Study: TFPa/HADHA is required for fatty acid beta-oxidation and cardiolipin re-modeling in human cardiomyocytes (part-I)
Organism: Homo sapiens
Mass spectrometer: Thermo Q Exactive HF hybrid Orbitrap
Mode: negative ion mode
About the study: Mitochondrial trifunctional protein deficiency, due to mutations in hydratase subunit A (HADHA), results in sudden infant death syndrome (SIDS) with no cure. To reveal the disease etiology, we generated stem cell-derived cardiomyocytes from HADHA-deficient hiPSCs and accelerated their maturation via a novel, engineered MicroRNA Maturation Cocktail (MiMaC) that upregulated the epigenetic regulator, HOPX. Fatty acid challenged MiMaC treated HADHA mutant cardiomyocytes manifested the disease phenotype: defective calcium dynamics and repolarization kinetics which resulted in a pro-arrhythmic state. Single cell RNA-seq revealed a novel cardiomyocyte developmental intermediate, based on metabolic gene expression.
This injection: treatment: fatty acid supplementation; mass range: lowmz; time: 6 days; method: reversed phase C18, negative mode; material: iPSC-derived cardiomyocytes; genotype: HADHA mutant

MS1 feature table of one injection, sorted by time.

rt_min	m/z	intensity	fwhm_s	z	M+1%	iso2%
4.48	302.0885	2.4e5	10	-	-	-
4.49	303.2329	1.4e5	6	-	-	-
4.49	269.2123	1.4e5	3	-	-	-
4.50	847.4444	8.3e5	3	1	50	15
4.50	814.5620	7.7e5	6	1	53	8
4.50	829.5230	3.0e5	4	1	40	-
4.50	832.5122	2.1e5	5	1	63	-
4.50	345.1374	2.1e5	4	-	-	-
4.50	186.8797	1.9e5	3	-	-	-
4.50	789.5459	1.8e5	2	-	-	-
4.50	445.3689	2.4e5	3	1	42	-
4.50	212.9271	1.9e5	12	-	-	-
4.50	133.0507	1.3e5	2	-	-	-
4.52	858.5278	5.3e5	5	-	-	-
4.52	801.5506	1.6e5	3	-	-	-
4.53	212.0191	8.3e5	2	-	-	-
4.53	166.0395	3.5e5	3	-	-	-
4.53	134.0348	2.4e5	12	-	-	-
4.53	211.2267	2.1e5	5	-	-	-
4.54	315.0748	9.6e5	3	-	-	-
4.54	224.0268	5.2e5	3	-	-	-
4.54	225.0248	4.6e5	4	-	-	-
4.54	149.0084	3.7e5	3	-	-	-
4.54	225.0616	1.6e5	2	-	-	-
4.54	873.5494	8.3e5	3	1	58	13
4.54	297.0470	7.4e5	3	1	17	-
4.54	850.5609	3.6e5	4	1	57	-
4.54	845.5562	3.0e5	3	1	54	-
4.54	859.5311	2.9e5	5	1	19	-
4.54	867.1887	1.7e5	3	1	68	86
4.54	145.0507	1.4e5	9	-	-	-
4.54	212.0523	1.3e5	4	-	-	-
4.54	894.2072	1.2e5	3	-	-	-
4.55	134.8935	7.0e5	4	-	-	-
4.55	106.0398	5.1e5	20	-	-	-
4.55	808.5128	3.2e5	3	1	48	-
4.55	827.5659	3.1e5	4	-	-	-
4.55	136.8905	2.2e5	4	-	-	-
4.55	799.5500	1.8e5	3	-	-	-
4.55	272.0962	1.4e5	3	-	-	-
4.56	367.2439	3.9e5	4	-	-	-
4.56	112.9844	1.6e5	6	-	-	-
4.56	369.2410	1.4e5	3	-	-	-
4.58	736.4935	6.9e5	4	1	43	-
4.58	871.5715	6.5e5	6	-	-	-
4.58	797.5355	3.4e5	4	1	52	-
4.58	813.5484	2.4e5	4	-	-	-
4.60	872.5750	3.4e5	5	-	-	-
4.60	897.5886	3.2e5	4	1	51	-
4.60	851.5828	2.3e5	3	-	-	-
4.60	830.5738	1.5e5	3	-	-	-
4.61	737.5381	4.7e5	6	-	-	-
4.61	843.5857	3.3e5	6	1	43	-
4.62	190.3954	4.7e5	4	-	-	-
4.62	821.5561	2.7e5	4	-	-	-
4.62	190.4010	2.4e5	4	-	-	-
4.62	190.6464	2.0e5	4	-	-	-
4.62	849.5506	1.8e5	3	-	-	-
4.62	739.5369	1.6e5	4	-	-	-
4.62	761.9660	1.6e5	4	-	-	-
4.62	616.4716	1.4e5	2	-	-	-
4.63	593.1229	6.9e5	4	1	60	45
4.63	141.0000	5.5e5	11	-	-	-
4.63	211.2296	1.6e5	5	-	-	-
4.63	215.8962	1.5e5	7	-	-	-
4.63	683.1734	1.3e5	3	1	44	-
4.64	214.0804	6.0e5	3	-	-	-
4.65	738.5416	1.7e5	6	-	-	-
4.65	212.9242	1.4e5	10	-	-	-
4.66	829.5704	3.0e5	6	-	-	-
4.66	911.5677	2.6e5	3	1	76	-
4.67	157.0509	1.9e5	5	-	-	-
4.67	178.0613	1.7e5	4	-	-	-
4.67	114.9350	2.1e5	12	-	-	-
4.67	823.5686	1.6e5	5	-	-	-
4.68	864.5763	6.1e5	4	1	64	-
4.68	159.0664	1.5e5	4	-	-	-
4.68	345.1378	1.4e5	2	-	-	-
4.69	136.8905	3.9e5	3	-	-	-
4.70	116.9271	4.5e5	2	-	-	-
4.70	212.0966	1.5e5	4	-	-	-
4.71	740.5007	6.9e5	3	-	-	-
4.71	485.2730	4.6e5	4	-	-	-
4.71	850.5604	3.7e5	4	-	-	-
4.71	298.1301	3.3e5	4	-	-	-
4.71	851.5801	3.3e5	2	1	75	-
4.71	577.4151	3.2e5	3	-	-	-
4.71	553.4950	2.7e5	2	-	-	-
4.71	486.2759	2.5e5	1	-	-	-
4.71	869.5558	2.3e5	3	-	-	-
4.71	473.2822	2.3e5	2	-	-	-
4.71	383.1745	2.3e5	4	-	-	-
4.71	417.3222	2.1e5	10	-	-	-
4.71	533.4064	2.0e5	6	-	-	-
4.71	742.5009	2.0e5	4	-	-	-
4.71	353.3426	1.6e5	3	-	-	-
4.71	126.3438	1.3e5	6	-	-	-
4.72	800.5480	8.4e5	7	-	-	-
4.72	212.0195	8.4e5	13	-	-	-
4.72	820.5494	7.8e5	2	-	-	-
4.72	212.1278	5.4e5	5	-	-	-
4.72	899.5647	4.8e5	1	-	-	-
4.72	203.1424	4.3e5	3	-	-	-
4.72	875.5687	3.4e5	4	-	-	-
4.72	891.5795	3.1e5	3	-	-	-
4.72	222.1426	2.7e5	4	-	-	-
4.72	824.5449	2.6e5	3	-	-	-
4.72	481.3307	2.2e5	5	-	-	-
4.72	858.5265	2.2e5	2	1	43	-
4.72	768.5214	2.1e5	5	-	-	-
4.72	209.1368	1.7e5	2	-	-	-
4.72	808.5514	1.4e5	3	-	-	-
4.72	847.5717	1.0e6	2	1	53	12
4.72	203.1364	8.5e5	3	-	-	-
4.72	821.5545	7.0e5	3	1	57	-
4.72	735.5191	4.4e5	3	-	-	-
4.72	203.3872	3.9e5	3	-	-	-
4.72	228.3956	3.2e5	3	-	-	-
4.72	288.0306	2.7e5	5	-	-	-
4.72	697.4811	2.4e5	4	-	-	-
4.72	214.0643	1.3e5	2	-	-	-
4.73	789.5277	6.8e5	3	-	-	-
4.73	304.2476	4.0e5	3	-	-	-
4.73	741.5055	2.9e5	3	-	-	-
4.73	702.5450	2.5e5	4	-	-	-
4.73	725.5142	2.3e5	3	-	-	-
4.74	112.9844	4.3e5	3	-	-	-
4.74	188.9709	3.6e5	3	-	-	-
4.74	166.0320	3.5e5	3	-	-	-
4.74	758.5362	2.5e5	3	-	-	-
4.74	672.4162	2.2e5	4	1	48	-
4.75	127.0001	9.1e5	22	-	-	-
4.75	158.9381	8.6e5	4	-	-	-
4.75	373.3142	8.4e5	3	-	-	-
4.75	899.5983	6.5e5	3	-	-	-
4.75	230.0487	6.2e5	3	-	-	-
4.75	101.6213	6.2e5	3	-	-	-
4.75	101.9325	5.5e5	5	-	-	-
4.75	117.9275	5.3e5	2	-	-	-
4.75	297.1529	4.5e5	2	-	-	-
4.75	784.5514	4.5e5	2	-	-	-
4.75	805.5514	3.8e5	3	-	-	-
4.75	166.9828	3.7e5	4	-	-	-
4.75	825.5675	3.7e5	2	-	-	-
4.75	265.1479	3.6e5	4	-	-	-
4.75	202.9868	3.5e5	3	-	-	-
4.75	416.2838	3.5e5	2	-	-	-
4.75	286.1117	3.3e5	2	-	-	-
4.75	876.5732	3.1e5	4	-	-	-
4.75	101.5119	2.8e5	3	-	-	-
4.75	226.0903	2.7e5	3	1	27	-
4.75	128.0341	2.5e5	3	-	-	-
4.75	671.4662	2.4e5	2	-	-	-
4.75	405.2678	2.3e5	2	-	-	-
4.75	420.3231	2.0e5	6	-	-	-
4.75	647.4662	1.9e5	4	-	-	-
4.75	479.4472	1.9e5	2	-	-	-
4.75	228.6468	1.8e5	3	-	-	-
4.75	228.4022	1.8e5	3	-	-	-
4.76	115.9195	9.9e5	5	-	-	-
4.76	293.1758	8.5e5	15	1	26	-
4.76	159.9746	5.8e5	5	-	-	-
4.76	826.5628	5.2e5	5	-	-	-
4.76	508.3760	3.0e5	3	-	-	-
4.76	164.0456	2.8e5	6	-	-	-
4.76	508.3498	2.6e5	2	-	-	-
4.76	681.5089	2.4e5	3	-	-	-
4.76	877.5911	2.3e5	2	-	-	-
4.76	473.2825	2.2e5	3	-	-	-
4.76	405.3043	2.1e5	2	-	-	-
4.76	445.3540	2.1e5	5	-	-	-
4.76	827.5817	7.3e5	3	1	46	-
4.76	220.0198	4.3e5	1	-	-	-
4.76	316.1040	4.2e5	43	-	-	-
4.76	766.5152	3.9e5	2	1	63	-
4.76	156.9800	2.6e5	5	-	-	-
4.76	465.3287	2.2e5	3	-	-	-
4.76	222.0168	2.0e5	1	-	-	-
4.76	578.4172	1.7e5	2	-	-	-
4.77	269.0883	3.4e5	26	-	-	-
4.77	212.0974	1.8e5	4	-	-	-
4.78	134.8935	8.2e5	2	-	-	-
4.78	214.0796	7.0e5	55	-	-	-
4.78	969.5699	2.7e5	4	-	-	-
4.78	858.5494	1.8e5	1	-	-	-
4.78	255.0724	1.7e5	2	-	-	-
4.78	208.3523	1.6e5	8	-	-	-
4.79	493.3598	2.7e5	4	-	-	-
4.79	148.0505	1.4e5	4	-	-	-
4.79	256.0829	1.3e5	10	-	-	-
4.79	302.0886	1.6e5	4	-	-	-
4.80	987.4919	1.8e5	2	-	-	-
4.80	970.5726	1.5e5	2	-	-	-
4.80	297.2433	1.5e5	5	-	-	-
4.80	155.0704	1.3e5	4	-	-	-
4.81	212.0183	8.9e5	4	-	-	-
4.81	221.8916	5.5e5	6	-	-	-
4.81	221.8984	2.9e5	9	-	-	-
4.81	222.1425	2.9e5	6	-	-	-
4.81	211.2267	2.1e5	4	-	-	-
4.81	118.0034	1.8e5	3	-	-	-
4.81	222.1493	1.6e5	4	-	-	-
4.82	212.9273	2.1e5	4	-	-	-
4.82	215.8977	1.6e5	7	-	-	-
4.82	619.4621	1.2e5	10	-	-	-
4.82	212.1274	4.5e5	4	-	-	-
4.82	554.4791	1.3e5	3	-	-	-
4.83	763.5983	5.8e5	4	1	48	-
4.84	568.4949	2.8e5	3	-	-	-
4.84	210.1442	2.3e5	4	-	-	-
4.84	922.5797	1.5e5	3	1	83	-
4.84	816.5342	1.4e5	3	1	44	38
4.84	210.1505	1.3e5	3	-	-	-
4.86	789.5265	6.8e5	4	-	-	-
4.86	673.4818	3.0e5	10	-	-	-
4.86	787.5338	2.1e5	7	-	-	-
4.86	701.5136	1.8e5	3	-	-	-
4.86	844.5890	1.3e5	3	-	-	-
4.86	766.5387	1.9e5	3	-	-	-
4.86	341.1278	1.6e5	3	-	-	-
4.86	145.0507	1.4e5	5	-	-	-
4.86	313.0785	1.4e5	3	-	-	-
4.86	744.5203	1.4e5	5	-	-	-
4.88	758.5787	3.0e5	4	1	52	-
4.88	165.0399	2.0e5	3	-	-	-
4.88	253.0752	1.6e5	3	-	-	-
4.88	674.4854	1.3e5	2	-	-	-
4.89	134.8935	4.3e5	6	-	-	-
4.89	760.5139	2.0e5	6	-	-	-
4.89	383.1746	2.0e5	3	-	-	-
4.89	239.0593	1.9e5	4	-	-	-
4.89	143.1067	1.2e5	3	-	-	-
4.90	762.5306	5.5e5	5	1	53	-
4.90	212.9248	1.4e5	6	-	-	-
4.90	116.9333	1.3e5	3	-	-	-
4.90	212.0523	1.2e5	6	-	-	-
4.90	105.0445	1.2e5	3	-	-	-
4.91	212.0151	6.2e5	5	-	-	-
4.91	141.0000	5.7e5	14	-	-	-
4.92	688.4931	4.5e5	4	1	40	-
4.92	329.1910	1.7e5	13	-	-	-
4.93	796.5509	4.0e5	3	1	45	25
4.93	898.5799	1.8e5	5	1	61	-
4.93	742.5380	1.7e5	5	-	-	-
4.93	339.2000	1.5e5	2	-	-	-
4.93	794.5340	1.3e5	4	-	-	-
4.94	594.5108	5.9e5	3	1	42	-
4.94	775.5976	5.2e5	4	1	39	-
4.94	873.5881	4.2e5	2	1	58	-
4.94	892.6089	4.1e5	3	1	47	-
4.94	901.5826	4.1e5	3	1	55	-
4.94	204.1442	2.6e5	4	-	-	-
4.94	580.4948	2.4e5	4	-	-	-
4.94	799.5517	2.0e5	2	-	-	-
4.94	772.5301	1.5e5	2	-	-	-
4.94	204.1501	1.5e5	3	-	-	-
4.94	253.2170	1.5e5	7	-	-	-
4.94	481.3306	1.5e5	6	-	-	-
4.94	204.3952	1.3e5	3	-	-	-
4.95	667.1414	5.0e5	3	1	58	37
4.95	197.1363	4.7e5	5	-	-	-
4.95	595.1017	2.7e5	3	-	-	-
4.95	197.1421	2.5e5	5	-	-	-
4.95	197.3872	2.0e5	4	-	-	-
4.95	144.0192	1.2e5	4	-	-	-
4.96	215.0094	1.2e5	9	-	-	-
4.96	413.3635	1.7e5	3	-	-	-
4.97	303.2330	1.3e5	4	-	-	-
4.97	393.3741	1.2e5	2	-	-	-
4.98	810.5290	5.1e5	5	1	39	-
4.98	269.2486	2.8e5	17	-	-	-
4.98	279.2329	2.5e5	14	-	-	-
4.98	619.4618	1.9e5	3	-	-	-
4.98	749.1550	1.7e5	3	-	-	-
4.98	389.2909	1.6e5	5	-	-	-
4.98	208.3498	1.4e5	14	-	-	-
4.99	849.4594	7.0e5	3	1	55	-
4.99	187.3836	5.8e5	4	-	-	-
4.99	187.3889	3.3e5	3	-	-	-
4.99	187.6345	2.5e5	3	-	-	-
4.99	924.5949	1.4e5	2	-	-	-
4.99	749.9030	1.2e5	3	-	-	-
5.00	212.1292	8.0e5	6	-	-	-
5.01	141.0000	5.5e5	29	-	-	-
5.02	212.0214	5.2e5	3	-	-	-
5.03	951.2354	9.8e5	3	1	83	71
5.03	240.0586	8.3e5	3	-	-	-
5.03	241.0563	7.7e5	3	-	-	-
5.03	166.0395	6.7e5	3	-	-	-
5.03	149.0085	6.0e5	3	-	-	-
5.03	224.0271	3.5e5	3	-	-	-
5.03	225.0250	2.1e5	2	-	-	-
5.03	191.1311	2.1e5	4	-	-	-
5.03	141.8777	1.5e5	3	-	-	-
5.03	115.0289	1.3e5	5	-	-	-
5.03	272.0962	1.3e5	5	-	-	-
5.03	543.4665	9.4e5	4	1	40	34
5.03	778.5611	3.2e5	4	1	18	-
5.03	225.0617	3.0e5	3	-	-	-
5.03	846.5281	2.1e5	3	-	-	-
5.03	191.1362	1.3e5	4	-	-	-
5.04	212.9262	1.7e5	5	-	-	-
5.04	212.0523	1.5e5	3	-	-	-
5.05	507.4888	3.2e5	3	1	38	-
5.05	339.1998	1.4e5	4	-	-	-
5.06	818.5844	4.1e5	4	-	-	-
5.06	131.0352	1.5e5	2	-	-	-
5.06	212.1339	6.4e5	6	-	-	-
5.06	667.4733	3.4e5	4	1	42	-
5.06	864.5734	2.8e5	6	-	-	-
5.07	792.5478	2.9e5	4	-	-	-
5.07	114.9350	2.6e5	11	-	-	-
5.07	508.3758	1.9e5	5	-	-	-
5.07	156.0558	1.3e5	4	-	-	-
5.08	810.5670	9.6e5	4	1	47	-
5.08	777.5590	5.6e5	6	-	-	-
5.08	696.4983	4.6e5	4	1	38	-
5.08	827.5620	3.9e5	6	-	-	-
5.08	164.0456	2.2e5	11	-	-	-
5.08	521.3853	1.8e5	2	-	-	-
5.08	473.2826	1.5e5	8	-	-	-
5.08	148.0505	1.4e5	12	-	-	-
5.09	804.5769	6.6e5	4	1	48	-
5.10	818.5476	1.4e5	3	-	-	-
5.10	116.9333	1.4e5	4	-	-	-
5.11	394.2631	9.9e5	3	1	14	-
5.11	139.0059	8.2e5	3	-	-	-
5.11	136.8905	8.1e5	5	-	-	-
5.11	873.5875	8.0e5	3	1	50	-
5.11	115.9195	7.9e5	4	-	-	-
5.11	899.6039	7.5e5	3	1	47	16
5.11	159.9746	6.3e5	3	-	-	-
5.11	101.9325	4.9e5	4	-	-	-
5.11	489.3952	4.7e5	4	1	36	-
5.11	796.5516	4.5e5	3	1	47	-
5.11	116.9273	4.0e5	4	-	-	-
5.11	156.9800	3.5e5	3	-	-	-
5.11	801.5677	3.1e5	4	-	-	-
5.11	135.8937	2.8e5	4	-	-	-
5.11	122.9683	2.2e5	2	-	-	-
5.11	822.5676	2.1e5	2	1	51	-
5.11	508.3505	2.0e5	4	-	-	-
5.11	916.6029	1.8e5	2	-	-	-
5.11	331.2673	1.5e5	7	-	-	-
5.11	837.5476	1.5e5	4	-	-	-
5.11	393.2842	1.3e5	7	-	-	-
5.11	822.5274	1.2e5	3	-	-	-
5.11	108.0191	1.2e5	3	-	-	-
5.11	760.5182	1.2e5	3	1	34	-
5.12	122.0347	2.0e5	7	-	-	-
5.12	734.5140	1.9e5	4	-	-	-
5.12	208.3533	1.5e5	5	-	-	-
5.12	215.8962	1.5e5	5	-	-	-
5.12	212.0490	1.4e5	2	-	-	-
5.12	112.9844	1.4e5	8	-	-	-
5.12	142.0192	2.9e5	20	-	-	-
5.13	171.0664	1.4e5	9	-	-	-
5.14	145.0508	1.4e5	8	-	-	-
5.15	836.5827	7.9e5	4	1	51	-
5.15	582.5107	1.8e5	3	1	24	-
5.15	393.2956	1.7e5	9	-	-	-
5.15	449.3125	9.8e5	18	1	34	-
5.15	854.5922	8.8e5	4	1	53	-
5.15	107.0238	1.8e5	12	-	-	-
5.15	121.0395	1.7e5	10	-	-	-
5.15	171.1018	1.6e5	8	-	-	-
5.15	568.4946	1.3e5	2	-	-	-
5.15	481.3307	1.3e5	5	-	-	-
5.15	212.1015	1.2e5	5	-	-	-
5.16	132.0555	2.8e5	28	-	-	-
5.16	144.0556	2.8e5	14	-	-	-
5.16	302.0886	2.7e5	7	-	-	-
5.16	134.0348	2.2e5	9	-	-	-
5.16	116.0242	2.0e5	13	-	-	-
5.16	876.6138	1.8e5	4	1	47	-
5.16	345.1378	1.5e5	5	-	-	-
5.17	130.0399	3.6e5	15	-	-	-
5.17	109.0395	3.3e5	25	-	-	-
5.17	198.0587	1.6e5	10	-	-	-
5.18	120.0555	3.9e5	26	-	-	-
5.18	212.1351	3.4e5	2	-	-	-
5.18	215.9000	1.4e5	8	-	-	-
5.18	208.3498	1.4e5	6	-	-	-
5.18	800.5826	9.9e5	3	1	42	-
5.18	812.5829	8.9e5	3	1	54	-
5.18	344.1354	6.6e5	13	-	-	-
5.18	672.4983	3.9e5	4	1	39	-
5.18	786.5667	2.7e5	3	-	-	-
5.18	159.0665	2.0e5	9	-	-	-
5.18	157.0509	1.6e5	10	-	-	-
5.18	178.0613	1.4e5	5	-	-	-
5.18	776.5830	1.3e5	5	-	-	-
5.19	287.9943	2.8e5	13	-	-	-
5.19	230.0487	2.6e5	8	-	-	-
5.19	294.1794	1.5e5	6	-	-	-
5.19	121.0283	1.3e5	4	-	-	-
5.19	420.3228	1.3e5	6	-	-	-
5.20	255.0726	1.2e5	5	-	-	-
5.22	822.4398	6.7e5	3	1	56	15
5.22	804.5165	3.9e5	4	1	49	-
